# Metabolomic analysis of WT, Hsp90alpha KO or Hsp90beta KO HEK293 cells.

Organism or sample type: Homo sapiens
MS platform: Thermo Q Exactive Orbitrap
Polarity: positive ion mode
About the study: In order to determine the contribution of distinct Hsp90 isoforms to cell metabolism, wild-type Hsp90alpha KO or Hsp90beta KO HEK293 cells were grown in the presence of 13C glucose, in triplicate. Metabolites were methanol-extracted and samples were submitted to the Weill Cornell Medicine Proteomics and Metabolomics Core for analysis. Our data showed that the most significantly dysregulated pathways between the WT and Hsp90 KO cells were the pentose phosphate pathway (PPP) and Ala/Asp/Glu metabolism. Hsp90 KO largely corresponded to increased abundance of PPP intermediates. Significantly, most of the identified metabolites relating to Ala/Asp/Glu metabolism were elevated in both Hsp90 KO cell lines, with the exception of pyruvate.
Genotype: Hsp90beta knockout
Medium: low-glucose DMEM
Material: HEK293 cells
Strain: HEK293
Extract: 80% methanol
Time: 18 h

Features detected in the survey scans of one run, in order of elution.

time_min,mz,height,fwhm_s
10.26,79.005,5.8e4,19
10.26,91.093,5.7e4,11
10.26,251.051,5.1e4,7
10.26,637.069,4.6e4,12
10.28,442.059,2.6e5,17
10.28,150.084,2.4e5,12
10.28,465.098,2.1e5,7
10.28,647.134,2.1e5,5
10.28,774.078,1.4e5,9
10.28,168.900,7.4e4,11
10.28,76.231,6.4e4,8
10.28,398.020,6.1e4,24
10.28,74.023,5.8e4,11
10.28,84.559,4.7e4,8
10.28,82.065,4.3e4,14
10.30,391.053,3.1e5,18
10.30,555.055,2.4e5,14
10.30,103.799,2.3e5,13
10.30,79.228,2.2e5,18
10.30,660.062,2.0e5,12
10.30,344.041,1.4e5,18
10.30,389.055,1.3e5,18
10.30,146.833,1.3e5,13
10.30,93.560,1.2e5,9
10.30,79.227,1.1e5,17
10.30,147.322,9.4e4,12
10.30,129.223,7.5e4,8
10.30,115.123,5.9e4,14
10.30,95.881,5.4e4,6
10.30,603.062,5.0e4,15
10.30,315.506,4.6e4,11
10.32,497.058,3.2e5,17
10.32,393.050,3.1e5,18
10.32,86.060,2.6e5,25
10.32,551.061,2.5e5,17
10.32,79.006,2.0e5,18
10.32,605.060,1.9e5,17
10.32,151.089,1.9e5,14
10.32,166.097,1.6e5,12
10.32,381.115,1.4e5,12
10.32,395.024,1.4e5,17
10.32,609.054,1.3e5,9
10.32,656.069,1.3e5,12
10.32,413.997,1.2e5,17
10.32,156.984,1.1e5,27
10.32,339.047,1.1e5,9
10.32,720.053,7.6e4,13
10.32,216.130,5.4e4,6
10.34,450.047,2.1e5,13
10.34,550.061,1.9e5,14
10.34,501.051,1.9e5,18
10.34,658.066,1.8e5,9
10.34,87.044,1.7e5,8
10.34,607.058,1.6e5,13
10.34,200.007,1.4e5,13
10.34,874.072,1.0e5,13
10.34,795.058,1.0e5,7
10.34,290.134,9.5e4,7
10.34,445.054,9.3e4,8
10.36,133.060,3.2e5,8
10.36,181.037,2.5e5,18
10.36,100.076,1.9e5,23
10.36,101.060,1.6e5,17
10.36,79.672,9.3e4,15
10.38,198.010,3.0e5,30
10.38,274.092,2.7e5,12
10.38,395.047,1.6e5,14
10.38,330.009,1.2e5,13
10.38,136.076,9.3e4,40
10.38,170.096,8.3e4,8
10.38,78.784,8.2e4,12
10.38,82.048,8.2e4,19
10.38,382.118,7.5e4,5
10.40,72.081,1.4e5,6
10.40,147.055,1.0e5,11
10.40,329.005,1.0e5,35
10.40,662.060,9.7e4,8
10.40,606.060,8.1e4,9
10.40,232.043,8.0e4,5
10.40,313.123,6.9e4,11
10.40,118.123,6.3e4,12
10.40,83.062,3.6e4,11
10.42,168.043,1.2e5,10
10.42,292.102,1.1e5,10
10.42,503.049,1.1e5,13
10.42,197.165,1.0e5,11
10.42,209.987,9.6e4,8
10.42,196.007,8.2e4,6
10.42,173.083,7.9e4,12
10.42,130.065,6.3e4,10
10.44,310.113,3.4e5,10
10.44,78.045,2.5e5,5
10.44,144.982,1.7e5,32
10.44,316.982,1.3e5,11
10.44,194.009,1.2e5,21
10.44,152.049,1.1e5,13
10.44,314.032,1.1e5,6
10.44,441.997,9.1e4,5
10.44,154.097,8.6e4,29
10.44,163.978,8.1e4,10
10.44,146.980,7.4e4,24
10.44,545.029,7.1e4,10
10.44,147.105,5.2e4,14
10.46,263.146,2.3e5,14
10.46,211.012,2.0e5,8
10.46,246.022,1.9e5,13
10.46,420.014,1.7e5,13
10.46,273.018,1.4e5,18
10.46,135.067,1.3e5,6
10.46,391.193,8.9e4,12
10.46,130.123,7.2e4,52
10.46,139.086,5.8e4,24
10.46,405.104,3.5e4,7
10.48,170.050,1.9e5,13
10.48,295.000,1.4e5,11
10.48,365.105,1.2e5,6
10.48,115.095,6.4e4,28
10.48,211.984,5.5e4,12
10.48,355.068,5.5e4,13
10.48,146.092,5.4e4,5
10.48,185.960,4.9e4,7
10.48,373.321,2.7e4,11
10.50,189.030,2.1e5,15
10.50,87.055,1.4e5,17
10.50,230.044,1.3e5,14
10.50,264.049,1.1e5,8
10.50,185.032,1.1e5,6
10.50,202.180,9.2e4,29
10.50,150.000,7.3e4,11
10.50,325.127,5.8e4,12
10.50,165.113,5.7e4,17
10.50,392.287,5.5e4,11
10.50,100.112,5.3e4,13
10.50,632.150,2.8e4,5
10.52,72.081,3.2e5,12
10.52,130.061,3.1e5,8
10.52,148.060,1.9e5,28
10.52,77.036,1.8e5,13
10.52,151.071,1.7e5,8
10.52,333.176,1.7e5,13
10.52,171.055,1.6e5,12
10.52,157.074,1.5e5,19
10.52,317.054,1.4e5,6
10.52,119.089,1.3e5,25
10.52,295.072,1.1e5,7
10.52,963.279,1.1e5,11
10.52,136.071,1.1e5,5
10.52,151.048,9.2e4,7
10.52,415.143,8.8e4,6
10.52,335.571,8.7e4,10
10.52,318.129,8.7e4,11
10.52,329.193,8.5e4,13
10.52,387.198,8.3e4,10
10.52,116.034,8.2e4,6
10.52,214.067,8.1e4,8
10.52,279.128,7.9e4,17
10.52,99.055,7.7e4,25
10.52,204.134,7.7e4,13
10.52,182.032,7.5e4,10
10.52,189.087,7.2e4,12
10.52,215.034,7.1e4,10
10.52,138.091,7.0e4,7
10.52,105.074,6.8e4,32
10.52,295.095,6.3e4,10
10.52,147.049,3.4e4,14
10.52,134.058,3.2e4,8
10.52,186.107,2.8e4,8
10.54,76.041,3.1e5,11
10.54,914.144,1.7e5,11
10.54,297.138,1.4e5,18
10.54,199.056,1.3e5,10
10.54,246.156,1.2e5,10
10.54,233.066,9.8e4,7
10.54,191.040,9.5e4,7
10.54,291.118,7.6e4,24
10.54,154.016,7.0e4,8
10.54,792.137,6.7e4,16
10.54,97.040,6.5e4,23
10.54,126.074,6.1e4,24
10.54,393.161,5.9e4,7
10.54,833.092,5.6e4,5
10.54,816.128,5.5e4,7
10.54,185.092,5.5e4,19
10.54,118.061,5.3e4,6
10.54,228.098,5.0e4,16
10.54,228.111,3.3e4,8
10.54,111.092,3.1e4,10
10.54,310.037,2.7e4,13
10.56,811.112,2.6e5,19
10.56,206.077,2.0e5,26
10.56,833.165,1.2e5,11
10.56,689.107,1.0e5,16
10.56,936.125,9.7e4,6
10.56,241.049,8.5e4,22
10.56,73.901,8.4e4,7
10.56,195.097,7.2e4,17
10.56,157.061,6.8e4,10
10.56,414.042,6.7e4,7
10.56,193.143,5.9e4,20
10.56,176.092,5.3e4,26
